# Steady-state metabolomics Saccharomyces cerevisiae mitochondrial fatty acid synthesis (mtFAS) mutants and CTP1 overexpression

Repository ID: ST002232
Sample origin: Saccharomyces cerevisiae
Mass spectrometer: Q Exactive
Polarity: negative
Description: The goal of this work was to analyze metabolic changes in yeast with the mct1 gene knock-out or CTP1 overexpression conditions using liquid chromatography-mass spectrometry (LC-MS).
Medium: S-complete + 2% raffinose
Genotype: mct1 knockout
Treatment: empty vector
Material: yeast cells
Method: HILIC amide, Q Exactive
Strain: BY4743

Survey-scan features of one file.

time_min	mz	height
1.09	134.895	3.5e7
1.09	116.929	2.0e7
1.09	259.839	6.6e7
1.09	179.883	2.4e7
1.09	196.885	1.4e7
1.10	96.960	8.4e7
1.10	91.030	1.6e7
1.13	106.041	4.1e8
1.13	130.041	5.4e7
1.13	131.037	3.4e7
1.13	118.041	3.1e7
1.13	83.025	2.9e7
1.13	116.026	1.6e7
1.13	156.057	1.2e7
1.14	89.015	1.2e7
1.14	134.895	2.9e7
1.14	259.839	2.1e7
1.16	124.052	1.6e7
1.16	116.929	1.5e7
1.16	132.057	4.1e7
1.16	120.057	4.0e7
1.16	91.030	3.3e7
1.16	171.068	3.0e7
1.16	109.041	2.9e7
1.16	159.068	2.3e7
1.16	105.046	1.9e7
1.16	144.057	1.8e7
1.16	148.052	1.7e7
1.16	183.068	1.2e7
1.16	136.052	1.2e7
1.16	175.063	1.2e7
1.16	173.083	1.2e7
1.16	150.067	1.2e7
1.16	146.073	1.2e7
1.20	134.895	2.6e7
1.20	259.839	1.9e7
1.23	134.895	1.6e7
1.27	106.041	3.1e8
1.27	184.063	1.1e7
1.32	145.052	4.1e7
1.32	91.030	3.0e7
1.32	83.025	4.6e7
1.32	118.041	3.2e7
1.32	134.036	2.2e7
1.34	134.895	1.6e7
1.40	157.052	3.4e7
1.42	172.063	2.0e7
1.42	225.089	1.3e7
1.45	473.282	1.1e8
1.45	293.179	2.3e7
1.48	265.148	5.1e8
1.49	339.200	3.5e7
1.50	186.079	1.9e7
1.50	198.079	1.6e7
1.50	156.057	1.1e7
1.51	213.089	1.4e7
1.51	200.094	1.2e7
1.51	210.079	1.1e7
1.51	325.184	8.9e7
1.51	311.169	7.7e7
1.51	297.153	2.0e7
1.53	653.302	1.1e7
1.53	83.025	4.1e7
1.56	83.025	4.2e7
1.56	146.036	1.6e7
1.56	122.036	1.5e7
1.57	303.125	4.0e7
1.58	133.052	1.9e7
1.58	289.110	7.3e7
1.58	288.114	2.0e7
1.61	83.025	3.8e7
1.65	275.094	1.8e7
1.69	83.025	4.0e7
1.72	379.216	1.7e7
1.73	695.312	3.3e7
1.73	678.297	1.5e7
1.73	681.296	1.1e7
1.74	90.010	2.0e7
1.76	655.422	3.7e7
1.79	134.895	1.9e7
1.80	281.248	7.9e7
1.80	205.160	3.4e7
1.80	283.264	3.0e7
1.81	107.037	5.1e7
1.81	92.026	1.3e7
1.82	255.233	2.5e8
1.83	134.895	2.7e7
1.83	82.954	1.6e7
1.84	433.155	2.4e7
1.84	253.217	9.4e8
1.84	374.245	4.6e7
1.84	340.228	1.7e7
1.86	669.437	1.3e7
1.86	223.028	1.3e7
1.87	310.098	8.7e7
1.87	227.202	4.3e7
1.87	667.422	4.1e7
1.87	414.200	3.2e7
1.90	473.218	3.8e8
1.90	413.197	1.2e8
1.90	459.202	7.7e7
1.90	351.184	7.6e7
1.90	277.181	7.1e7
1.90	313.238	4.9e7
1.90	449.174	3.5e7
1.90	450.153	2.6e7
1.90	379.216	1.9e7
1.90	432.288	1.7e7
1.90	513.122	1.4e7
1.90	429.190	1.4e7
1.90	225.186	1.1e7
1.91	456.203	6.5e7
1.91	297.243	5.2e7
1.91	82.954	1.6e7
1.92	449.150	1.1e8
1.92	447.134	5.0e7
1.94	445.200	4.8e7
1.94	199.170	4.5e7
1.94	428.184	4.3e7
1.94	431.184	2.3e7
1.94	385.178	1.8e7
1.94	355.168	1.3e7
1.94	421.155	1.2e7
1.94	82.954	1.1e7
1.96	294.179	1.3e7
1.97	134.895	2.3e7
1.97	82.954	1.6e7
1.97	269.212	7.0e7
1.97	293.176	6.5e7
1.97	236.105	2.7e7
1.97	221.155	1.4e7
1.97	403.189	1.3e7
1.98	299.259	8.2e7
1.98	395.244	2.1e7
1.99	134.895	2.7e7
1.99	144.046	2.3e7
2.01	215.165	3.2e7
2.01	300.262	1.7e7
2.02	171.139	1.6e7
2.03	274.075	1.2e7
2.04	134.895	1.3e7
2.05	271.228	1.7e8
2.05	354.088	7.3e7
2.07	187.134	3.3e7
2.08	83.025	4.1e7
2.08	130.041	3.8e7
2.08	121.052	2.6e7
2.08	315.100	2.0e7
2.09	147.067	2.4e7
2.09	174.056	2.2e7
2.09	313.238	1.4e7
2.09	287.223	1.2e7
2.09	479.160	1.6e7
2.10	131.037	3.8e7
2.10	107.045	2.2e7
2.10	90.010	1.8e7
2.11	243.196	1.1e7
2.11	315.254	5.1e7
2.11	149.061	1.7e7
2.11	457.332	1.3e7
2.14	522.284	3.5e7
2.14	569.273	3.5e7
2.14	597.305	1.9e7
2.14	563.347	1.7e7
2.14	571.290	1.4e7
2.14	506.325	1.1e7
2.15	494.252	5.6e7
2.15	580.362	1.6e7
2.17	478.294	7.4e7
2.17	407.220	1.2e7
2.17	96.960	2.7e7
2.17	83.025	2.0e7
2.17	150.067	1.2e7
2.18	535.315	1.2e8
2.18	552.331	1.1e8
2.18	450.263	1.0e8
2.18	538.315	4.9e7
2.22	297.134	2.7e8
2.22	163.061	6.0e7
2.24	298.137	4.4e7
2.27	150.067	1.1e7
2.28	83.025	1.9e7
2.29	134.895	1.5e7
2.33	134.895	1.3e7
2.34	106.041	2.4e8
2.40	134.895	2.3e7
2.43	132.057	3.8e7
2.43	109.041	2.8e7
2.43	133.052	1.7e7
2.43	124.052	1.6e7
2.47	106.041	4.2e8
2.47	83.025	4.7e7
2.50	83.025	6.1e7
2.51	90.010	3.0e7
2.52	83.025	4.5e7
2.53	131.037	8.5e7
2.53	130.041	4.2e7
2.53	157.052	3.8e7
2.53	186.079	2.0e7
2.53	133.052	1.6e7
